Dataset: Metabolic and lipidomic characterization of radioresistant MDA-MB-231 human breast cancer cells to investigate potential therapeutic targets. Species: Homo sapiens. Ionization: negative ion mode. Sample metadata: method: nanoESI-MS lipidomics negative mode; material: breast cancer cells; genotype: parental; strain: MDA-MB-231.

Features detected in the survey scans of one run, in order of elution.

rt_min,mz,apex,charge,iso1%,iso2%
0.66,861.7,5.0e3,1,58,-
0.66,593.1,4.0e3,-,-,-
0.66,581.2,3.1e3,-,-,-
0.66,792.5,2.9e3,-,-,-
0.66,889.8,2.7e3,-,-,-
0.66,889.3,2.2e3,-,-,-
0.66,784.0,3.9e3,-,-,-
0.66,484.1,2.3e3,-,-,-
0.67,595.3,5.4e3,-,-,-
0.67,580.5,4.1e3,-,-,-
0.67,1012.5,2.9e3,-,-,-
0.67,883.5,2.7e3,-,-,-
0.67,617.5,2.6e3,-,-,-
0.67,1062.1,2.4e3,-,-,-
0.67,583.0,5.2e3,-,-,-
0.67,588.0,4.5e3,-,-,-
0.67,733.4,2.9e3,-,-,-
0.67,911.5,2.4e3,-,-,-
0.67,1063.5,2.2e3,-,-,-
0.67,789.5,4.8e3,-,-,-
0.67,790.4,4.7e3,-,-,-
0.67,624.2,2.9e3,-,-,-
0.67,749.6,2.9e3,-,-,-
0.67,1038.9,2.6e3,-,-,-
0.67,622.4,2.4e3,-,-,-
0.67,1015.7,2.3e3,-,-,-
0.67,789.6,4.3e3,-,-,-
0.67,596.7,3.4e3,-,-,-
0.67,776.6,3.2e3,-,-,-
0.67,762.5,3.0e3,-,-,-
0.67,617.1,2.8e3,-,-,-
0.67,777.5,2.6e3,-,-,-
0.67,764.5,2.3e3,-,-,-
0.68,615.7,4.4e3,-,-,-
0.68,809.3,4.0e3,-,-,-
0.68,556.9,3.8e3,-,-,-
0.68,640.0,3.7e3,-,-,-
0.68,551.2,3.5e3,-,-,-
0.68,719.8,2.7e3,1,65,-
0.68,590.8,2.6e3,-,-,-
0.68,863.6,5.3e3,-,-,-
0.68,836.5,4.9e3,-,-,-
0.68,861.6,4.4e3,-,-,-
0.68,592.6,3.6e3,-,-,-
0.68,615.0,3.1e3,-,-,-
0.68,838.4,2.7e3,-,-,-
0.68,577.3,3.6e3,-,-,-
0.68,613.5,3.2e3,-,-,-
0.68,549.1,2.7e3,-,-,-
0.68,773.6,2.7e3,-,-,-
0.68,626.3,2.5e3,-,-,-
0.68,775.7,2.5e3,-,-,-
0.68,614.1,3.6e3,-,-,-
0.68,538.5,3.6e3,-,-,-
0.68,1040.5,3.1e3,1,99,-
0.68,589.3,2.5e3,-,-,-
0.68,1062.8,2.4e3,-,-,-
0.68,884.5,2.2e3,-,-,-
0.68,591.8,3.5e3,-,-,-
0.68,1013.5,2.3e3,-,-,-
0.69,808.0,5.3e3,-,-,-
0.69,810.3,3.8e3,1,59,-
0.69,838.6,2.7e3,-,-,-
0.69,790.9,2.3e3,-,-,-
0.69,1066.6,2.8e3,-,-,-
0.69,816.5,2.6e3,-,-,-
0.69,757.7,3.5e3,-,-,-
0.69,834.9,3.4e3,-,-,-
0.69,569.2,3.3e3,-,-,-
0.69,889.6,3.0e3,-,-,-
0.69,606.4,3.0e3,-,-,-
0.69,844.4,2.9e3,-,-,-
0.69,804.4,2.7e3,-,-,-
0.69,837.4,2.2e3,-,-,-
0.69,583.6,5.5e3,-,-,-
0.69,592.1,4.9e3,-,-,-
0.69,818.3,4.5e3,-,-,-
0.69,607.6,3.7e3,-,-,-
0.69,719.6,3.7e3,-,-,-
0.69,834.5,3.6e3,-,-,-
0.69,1066.3,2.9e3,-,-,-
0.69,579.0,2.9e3,-,-,-
0.69,792.5,2.8e3,1,58,-
0.69,568.7,2.6e3,-,-,-
0.69,549.0,2.5e3,-,-,-
0.69,888.2,2.5e3,-,-,-
0.69,1039.9,2.4e3,-,-,-
0.69,566.9,4.0e3,-,-,-
0.69,722.6,3.2e3,1,43,-
0.69,577.5,3.0e3,-,-,-
0.69,774.5,2.7e3,-,-,-
0.69,778.6,2.3e3,-,-,-
0.69,634.5,2.3e3,-,-,-
0.70,535.8,4.9e3,-,-,-
0.70,820.4,2.8e3,-,-,-
0.70,508.5,2.7e3,-,-,-
0.70,1090.6,2.4e3,-,-,-
0.70,625.0,2.4e3,-,-,-
0.70,1087.2,2.4e3,1,103,-
0.70,911.6,2.2e3,-,-,-
